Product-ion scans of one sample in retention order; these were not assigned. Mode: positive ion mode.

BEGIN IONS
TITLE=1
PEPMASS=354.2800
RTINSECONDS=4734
103.121 100
118.153 32
175.139 80
335.766 6
337.327 50
END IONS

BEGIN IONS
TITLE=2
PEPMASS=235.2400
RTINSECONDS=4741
121.147 6
138.118 91
152.200 5
175.228 36
178.196 100
179.209 6
189.156 4
193.002 82
193.914 7
217.257 73
218.229 18
END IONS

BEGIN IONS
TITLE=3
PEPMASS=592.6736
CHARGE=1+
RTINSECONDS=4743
418.108 17
475.197 28
507.522 13
531.704 15
532.306 70
533.160 100
534.113 70
535.120 20
574.662 82
575.595 47
END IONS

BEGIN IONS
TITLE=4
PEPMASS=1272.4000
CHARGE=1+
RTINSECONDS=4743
352.394 6
608.669 92
636.701 19
664.731 100
END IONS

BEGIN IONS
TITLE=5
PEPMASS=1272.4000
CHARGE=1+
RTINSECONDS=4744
608.901 69
636.997 12
664.970 100
1254.731 5
END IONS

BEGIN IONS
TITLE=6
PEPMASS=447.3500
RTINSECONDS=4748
99.083 17
149.194 6
289.311 100
307.329 39
361.897 6
363.165 5
387.303 7
388.368 5
389.427 6
429.523 36
430.362 16
431.270 48
END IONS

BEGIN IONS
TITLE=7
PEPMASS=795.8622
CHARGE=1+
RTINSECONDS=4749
132.138 16
352.393 16
646.720 7
664.731 100
END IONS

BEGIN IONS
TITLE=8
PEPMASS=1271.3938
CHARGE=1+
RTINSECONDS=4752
527.600 9
607.992 28
613.858 8
663.982 10
665.175 12
668.896 34
670.716 14
685.688 12
694.878 26
708.812 28
709.870 31
710.917 13
711.934 11
802.680 8
827.187 8
887.451 17
894.214 9
925.110 11
963.629 9
1015.496 11
1032.088 14
1098.401 13
1117.578 17
1134.075 9
1159.078 12
1186.931 42
1191.432 9
1211.452 12
1212.182 22
1213.576 36
1216.526 32
1224.983 26
1249.796 8
1253.853 100
1254.867 31
1256.827 9
END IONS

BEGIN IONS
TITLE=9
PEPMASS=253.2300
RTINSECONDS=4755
149.861 4
155.195 8
179.182 4
193.180 6
211.186 23
236.295 100
END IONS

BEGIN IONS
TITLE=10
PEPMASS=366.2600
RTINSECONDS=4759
97.101 40
109.101 46
123.117 66
134.844 42
149.151 34
154.121 100
169.214 49
244.100 42
268.299 88
348.218 74
348.297 62
END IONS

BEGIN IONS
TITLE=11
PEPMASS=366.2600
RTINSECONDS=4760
123.167 6
154.166 18
155.118 5
179.204 4
210.193 7
212.086 6
239.279 6
277.131 5
281.235 11
284.108 8
294.143 13
300.901 6
303.270 8
305.335 5
306.233 43
308.344 20
309.197 15
324.388 21
338.050 9
348.375 100
358.053 5
END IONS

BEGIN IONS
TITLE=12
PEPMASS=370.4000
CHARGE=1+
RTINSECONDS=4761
132.974 8
161.183 8
181.198 5
192.946 7
195.113 9
204.125 6
212.179 5
233.092 5
234.052 5
237.036 4
250.266 4
253.162 6
256.184 5
258.324 7
269.085 11
270.190 7
282.284 6
285.148 35
286.263 4
295.197 11
298.335 7
308.353 6
310.317 37
311.327 10
312.280 19
314.341 4
323.365 8
324.387 8
327.278 8
328.305 25
329.200 40
351.327 6
353.330 100
354.030 13
354.860 8
362.336 7
END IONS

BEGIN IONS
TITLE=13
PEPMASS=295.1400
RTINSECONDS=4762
125.151 15
155.190 18
156.041 21
181.158 100
197.123 20
198.205 14
211.892 11
217.057 18
219.254 11
231.907 6
235.229 82
252.257 40
END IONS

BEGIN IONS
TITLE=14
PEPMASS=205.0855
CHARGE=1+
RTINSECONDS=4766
110.067 6
148.063 8
149.088 64
163.169 100
163.829 7
187.236 38
188.094 7
END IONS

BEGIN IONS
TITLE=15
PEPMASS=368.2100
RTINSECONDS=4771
132.143 100
308.306 8
309.360 5
351.430 10
END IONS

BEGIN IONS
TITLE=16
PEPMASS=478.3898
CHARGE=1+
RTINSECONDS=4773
253.070 4
330.306 4
333.388 5
338.338 5
349.342 4
361.244 13
386.375 4
391.366 5
393.245 22
394.124 13
397.353 5
404.338 6
407.679 5
416.443 5
418.263 33
419.238 25
420.166 35
420.912 7
422.244 8
429.371 8
434.387 11
436.451 6
437.388 6
442.523 12
445.449 7
460.544 100
461.488 37
462.333 4
469.448 12
END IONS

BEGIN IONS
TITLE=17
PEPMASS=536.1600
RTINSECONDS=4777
149.045 28
167.055 9
221.084 6
223.063 6
239.095 5
281.051 40
299.062 76
302.909 7
320.919 14
322.914 8
341.018 5
344.976 9
358.844 8
359.028 11
392.852 4
415.036 39
417.857 39
433.851 6
434.860 9
451.862 12
476.870 100
503.107 9
END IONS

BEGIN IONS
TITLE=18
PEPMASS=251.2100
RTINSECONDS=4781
125.156 12
126.151 10
132.135 9
133.161 23
137.174 11
168.149 13
175.177 29
176.219 5
181.122 14
188.964 5
191.212 100
206.229 7
209.239 29
210.225 10
END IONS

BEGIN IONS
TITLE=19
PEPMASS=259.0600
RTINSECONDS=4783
116.151 5
121.090 5
138.982 7
141.139 7
144.162 7
162.211 100
175.123 6
176.104 10
184.220 6
189.097 4
198.187 21
202.173 22
213.039 5
214.202 11
215.197 5
224.741 4
226.917 5
229.262 41
231.130 36
241.287 100
END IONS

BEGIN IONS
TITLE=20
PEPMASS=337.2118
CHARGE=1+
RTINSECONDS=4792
135.108 31
138.061 30
141.169 16
165.180 45
166.097 16
173.156 22
175.170 18
191.177 18
223.074 17
235.737 19
238.100 28
239.782 21
252.159 26
253.318 34
269.994 26
280.113 41
293.362 45
294.707 18
320.142 100
320.804 17
END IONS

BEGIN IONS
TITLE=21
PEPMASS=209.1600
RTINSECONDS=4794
149.133 55
151.181 9
167.058 35
191.168 100
192.147 11
END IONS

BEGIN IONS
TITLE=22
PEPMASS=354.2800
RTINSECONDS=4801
103.132 100
175.214 75
337.394 41
END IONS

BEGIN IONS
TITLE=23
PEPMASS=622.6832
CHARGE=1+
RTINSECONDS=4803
97.101 5
267.268 100
282.319 6
296.331 16
298.310 13
300.326 21
310.346 9
323.331 98
324.362 5
338.381 6
352.393 15
354.374 11
356.389 19
366.403 7
604.605 6
604.685 31
END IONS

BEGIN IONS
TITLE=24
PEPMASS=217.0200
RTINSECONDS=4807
120.071 5
143.072 16
147.109 10
157.113 88
158.083 43
158.908 4
175.838 30
183.183 8
199.211 100
200.161 17
END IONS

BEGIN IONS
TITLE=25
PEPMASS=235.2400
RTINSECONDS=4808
118.144 100
153.187 6
175.198 6
193.218 13
END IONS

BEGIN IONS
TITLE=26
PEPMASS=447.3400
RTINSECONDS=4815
141.104 56
289.202 100
307.290 29
387.312 12
389.301 13
429.368 31
430.294 14
431.221 46
END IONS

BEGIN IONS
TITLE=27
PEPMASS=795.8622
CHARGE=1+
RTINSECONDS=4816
132.138 15
664.731 100
678.748 11
END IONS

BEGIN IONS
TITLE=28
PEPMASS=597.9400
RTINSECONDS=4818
217.220 7
255.307 13
369.455 11
372.328 7
384.351 8
397.477 12
441.393 7
452.364 7
460.461 9
466.510 7
469.573 7
478.474 8
481.900 12
486.557 12
494.192 6
508.362 13
509.582 14
513.237 25
525.393 8
526.597 8
537.570 25
538.685 42
539.571 50
540.536 8
541.539 12
552.771 14
555.207 16
556.389 15
560.575 11
562.785 25
563.618 9
565.643 8
569.709 9
579.699 86
580.623 100
581.766 75
END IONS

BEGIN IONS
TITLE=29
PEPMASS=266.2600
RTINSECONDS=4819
151.193 13
153.180 9
166.212 78
167.213 100
168.141 5
182.152 5
195.112 6
206.238 7
207.263 5
208.212 16
224.247 6
248.214 32
249.227 18
END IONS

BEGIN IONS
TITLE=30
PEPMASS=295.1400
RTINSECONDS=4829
138.168 6
141.180 9
178.217 10
179.172 5
180.219 28
193.236 5
198.192 6
235.199 7
236.158 4
237.202 9
238.262 100
239.184 5
251.308 5
277.280 61
278.315 46
END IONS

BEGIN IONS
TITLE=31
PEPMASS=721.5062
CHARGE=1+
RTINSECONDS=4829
125.000 4
184.073 100
185.076 8
380.421 5
END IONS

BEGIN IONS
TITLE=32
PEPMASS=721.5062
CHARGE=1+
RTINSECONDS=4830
184.114 43
397.485 8
441.495 10
469.438 15
479.414 16
537.662 9
539.943 8
546.667 12
547.673 13
559.473 16
575.827 15
578.873 10
588.006 9
594.592 12
595.634 47
596.678 10
597.666 27
608.296 9
623.705 10
634.365 16
635.441 17
636.315 30
637.282 21
645.073 13
647.996 8
660.695 18
661.616 33
662.634 13
663.756 32
676.054 13
677.831 13
685.769 27
686.824 13
702.956 100
703.831 96
704.915 51
END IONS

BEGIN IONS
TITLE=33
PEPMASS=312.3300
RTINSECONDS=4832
111.078 6
151.174 7
159.198 6
194.803 4
226.233 6
227.242 60
240.259 4
267.278 13
268.812 10
269.730 13
284.357 23
285.201 5
294.295 100
295.362 23
296.307 4
END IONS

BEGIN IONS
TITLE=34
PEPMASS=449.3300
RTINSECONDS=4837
95.085 81
109.101 98
123.117 100
148.129 67
177.843 65
179.026 79
305.694 70
311.187 60
430.264 65
END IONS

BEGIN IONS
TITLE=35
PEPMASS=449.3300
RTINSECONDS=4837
290.334 6
291.311 6
325.231 4
364.231 10
365.238 11
387.407 6
389.335 28
390.353 6
391.462 27
392.396 7
393.444 8
405.435 10
413.477 11
414.469 6
431.501 100
432.414 26
433.308 8
END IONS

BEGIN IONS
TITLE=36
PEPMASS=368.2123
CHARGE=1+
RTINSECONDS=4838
132.093 100
310.261 6
350.418 22
351.371 11
END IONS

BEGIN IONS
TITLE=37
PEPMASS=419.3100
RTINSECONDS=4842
149.023 28
360.838 100
END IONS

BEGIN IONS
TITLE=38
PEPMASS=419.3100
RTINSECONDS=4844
127.076 39
149.067 10
275.215 100
293.348 33
359.249 8
361.201 10
401.493 35
402.484 10
END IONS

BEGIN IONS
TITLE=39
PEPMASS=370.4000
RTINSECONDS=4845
127.884 5
137.114 5
176.198 7
192.919 4
217.160 4
218.245 5
227.272 15
228.253 4
258.079 5
285.300 14
293.309 11
295.293 14
311.660 14
325.656 9
327.034 12
329.236 47
330.308 5
353.385 100
354.171 6
END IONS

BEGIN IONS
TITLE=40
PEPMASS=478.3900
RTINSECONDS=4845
102.128 9
263.901 4
304.904 14
322.914 29
360.839 29
418.856 15
419.852 100
437.864 4
END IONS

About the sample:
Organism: Homo sapiens
Instrument: LTQ Orbitrap Velos
This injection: material: primary human airway epithelial cells; time: 36 h; treatment: icMERS-CoV infection; method: lipidomics LC-MS/MS positive mode, HSS T3 column, LTQ Orbitrap Velos
Project: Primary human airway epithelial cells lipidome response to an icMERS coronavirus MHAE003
